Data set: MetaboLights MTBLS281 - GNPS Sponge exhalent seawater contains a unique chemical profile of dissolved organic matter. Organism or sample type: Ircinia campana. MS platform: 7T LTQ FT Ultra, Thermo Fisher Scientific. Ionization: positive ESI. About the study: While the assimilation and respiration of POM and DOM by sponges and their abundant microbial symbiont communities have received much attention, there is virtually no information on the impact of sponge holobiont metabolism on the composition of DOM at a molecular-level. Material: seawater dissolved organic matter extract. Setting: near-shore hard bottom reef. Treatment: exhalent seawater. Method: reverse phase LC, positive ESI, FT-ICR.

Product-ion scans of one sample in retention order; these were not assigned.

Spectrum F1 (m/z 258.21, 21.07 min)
|| Peak m/z || RelativeIntensity ||
|| 240.0653 || 100.0 ||
|| 75.9102 || 39.3 ||
|| 241.0802 || 25.5 ||
|| 229.9978 || 20.7 ||
|| 215.8999 || 18.8 ||
|| 199.1169 || 15.0 ||
|| 212.2334 || 9.3 ||
|| 226.2612 || 9.0 ||
|| 183.0990 || 7.7 ||
|| 222.1110 || 7.3 ||
|| 202.0476 || 6.7 ||
|| 200.1665 || 6.5 ||
|| 213.0998 || 6.5 ||
|| 152.0636 || 4.7 ||

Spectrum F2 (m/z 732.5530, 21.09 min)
|| Peak m/z || RelativeIntensity ||
|| 715.4652 || 100.0 ||
|| 697.2337 || 61.9 ||
|| 629.6693 || 58.4 ||
|| 716.4206 || 38.4 ||
|| 690.2900 || 37.8 ||
|| 351.1729 || 31.2 ||
|| 692.1675 || 30.6 ||
|| 660.2610 || 29.4 ||
|| 333.3004 || 25.4 ||
|| 359.3355 || 24.3 ||
|| 645.1433 || 23.3 ||
|| 387.1723 || 23.1 ||
|| 547.0814 || 21.1 ||
|| 323.2399 || 21.1 ||

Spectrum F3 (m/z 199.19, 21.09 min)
|| Peak m/z || RelativeIntensity ||
|| 181.0146 || 100.0 ||
|| 157.1080 || 68.3 ||
|| 171.0537 || 41.0 ||
|| 139.0137 || 24.5 ||
|| 122.0426 || 22.5 ||
|| 110.0553 || 16.3 ||
|| 97.0355 || 15.5 ||
|| 83.0145 || 14.8 ||
|| 129.0300 || 14.0 ||
|| 182.0336 || 12.6 ||
|| 153.9601 || 12.2 ||
|| 111.0205 || 11.7 ||
|| 163.1194 || 11.0 ||
|| 84.0205 || 10.6 ||

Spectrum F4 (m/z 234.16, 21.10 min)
|| Peak m/z || RelativeIntensity ||
|| 163.1343 || 100.0 ||
|| 198.0911 || 95.6 ||
|| 181.0810 || 76.5 ||
|| 216.0347 || 22.0 ||
|| 80.8783 || 10.4 ||
|| 121.0758 || 9.8 ||
|| 174.1483 || 8.0 ||
|| 107.0898 || 7.4 ||
|| 97.0731 || 6.1 ||
|| 135.1719 || 5.7 ||
|| 114.0388 || 5.6 ||
|| 192.0016 || 5.3 ||
|| 108.9492 || 5.1 ||
|| 206.1207 || 4.8 ||

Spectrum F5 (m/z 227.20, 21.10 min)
|| Peak m/z || RelativeIntensity ||
|| 209.0849 || 100.0 ||
|| 191.0921 || 95.8 ||
|| 123.1286 || 14.6 ||
|| 165.0270 || 10.9 ||
|| 149.1050 || 10.9 ||
|| 127.1010 || 9.2 ||
|| 185.0679 || 7.4 ||
|| 151.1074 || 6.2 ||
|| 121.1447 || 5.5 ||
|| 167.0726 || 5.4 ||
|| 198.9346 || 5.3 ||
|| 135.1461 || 5.2 ||
|| 94.8681 || 3.5 ||
|| 137.0717 || 3.3 ||

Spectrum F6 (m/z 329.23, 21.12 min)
|| Peak m/z || RelativeIntensity ||
|| 182.9990 || 100.0 ||
|| 128.9880 || 83.5 ||
|| 311.1721 || 75.5 ||
|| 108.9988 || 34.6 ||
|| 202.1284 || 25.4 ||
|| 201.1238 || 13.9 ||
|| 285.0829 || 13.4 ||
|| 94.9806 || 11.3 ||
|| 283.0152 || 9.7 ||
|| 111.0566 || 9.6 ||
|| 293.1463 || 8.4 ||
|| 301.3100 || 7.0 ||
|| 123.0722 || 6.4 ||
|| 284.2564 || 6.0 ||

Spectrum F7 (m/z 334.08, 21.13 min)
|| Peak m/z || RelativeIntensity ||
|| 316.1680 || 100.0 ||
|| 315.1401 || 84.4 ||
|| 305.1452 || 26.3 ||
|| 288.1288 || 24.8 ||
|| 289.0363 || 19.3 ||
|| 290.2610 || 18.8 ||
|| 287.1862 || 18.4 ||
|| 275.1883 || 16.8 ||
|| 306.2272 || 14.2 ||
|| 272.0572 || 12.8 ||
|| 298.1313 || 12.6 ||
|| 274.0704 || 10.0 ||
|| 271.2801 || 8.1 ||
|| 307.1523 || 7.3 ||

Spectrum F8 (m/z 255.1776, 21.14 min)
|| Peak m/z || RelativeIntensity ||
|| 205.1649 || 100.0 ||
|| 151.0126 || 80.5 ||
|| 237.1314 || 52.0 ||
|| 94.9990 || 23.8 ||
|| 149.0002 || 20.9 ||
|| 109.0388 || 18.6 ||
|| 134.9873 || 18.2 ||
|| 165.0559 || 17.6 ||
|| 137.0309 || 17.1 ||
|| 184.9540 || 15.4 ||
|| 199.0230 || 14.7 ||
|| 203.1710 || 13.5 ||
|| 181.0240 || 10.1 ||
|| 123.0162 || 9.8 ||

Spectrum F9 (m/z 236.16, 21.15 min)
|| Peak m/z || RelativeIntensity ||
|| 198.1975 || 100.0 ||
|| 163.0808 || 96.0 ||
|| 181.1410 || 72.2 ||
|| 218.0362 || 12.9 ||
|| 106.9368 || 9.7 ||
|| 80.9594 || 7.4 ||
|| 121.0127 || 7.3 ||
|| 96.9646 || 6.7 ||
|| 113.9623 || 6.0 ||
|| 123.0279 || 5.9 ||
|| 135.0578 || 5.6 ||
|| 109.1201 || 5.1 ||
|| 200.2073 || 5.1 ||
|| 95.0752 || 4.5 ||

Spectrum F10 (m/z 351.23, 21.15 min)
|| Peak m/z || RelativeIntensity ||
|| 333.0944 || 100.0 ||
|| 297.0500 || 86.7 ||
|| 279.0653 || 23.3 ||
|| 233.1992 || 22.9 ||
|| 215.1168 || 16.3 ||
|| 251.1332 || 15.8 ||
|| 287.0588 || 13.4 ||
|| 315.1029 || 8.9 ||
|| 305.0067 || 6.1 ||
|| 269.0865 || 3.1 ||
|| 183.0262 || 2.4 ||
|| 307.1832 || 2.2 ||

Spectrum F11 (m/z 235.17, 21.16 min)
|| Peak m/z || RelativeIntensity ||
|| 199.1723 || 100.0 ||
|| 164.0784 || 99.0 ||
|| 182.1544 || 70.2 ||
|| 217.0464 || 26.9 ||
|| 179.0747 || 18.8 ||
|| 108.0444 || 9.6 ||
|| 189.1548 || 7.4 ||
|| 82.0638 || 7.2 ||
|| 192.9476 || 6.8 ||
|| 163.1261 || 6.0 ||
|| 124.0443 || 5.7 ||
|| 207.0929 || 5.6 ||
|| 167.1422 || 5.5 ||
|| 107.0903 || 5.2 ||

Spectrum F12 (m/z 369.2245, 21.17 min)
|| Peak m/z || RelativeIntensity ||
|| 351.1207 || 100.0 ||
|| 323.1677 || 29.5 ||
|| 333.0666 || 25.3 ||
|| 324.0956 || 14.8 ||
|| 350.1703 || 13.9 ||
|| 341.2198 || 10.8 ||
|| 295.0445 || 9.6 ||
|| 326.0832 || 9.1 ||
|| 352.1993 || 7.3 ||
|| 337.3167 || 6.7 ||
|| 195.0429 || 6.5 ||
|| 307.0593 || 5.7 ||
|| 251.2408 || 5.6 ||
|| 332.1782 || 5.2 ||
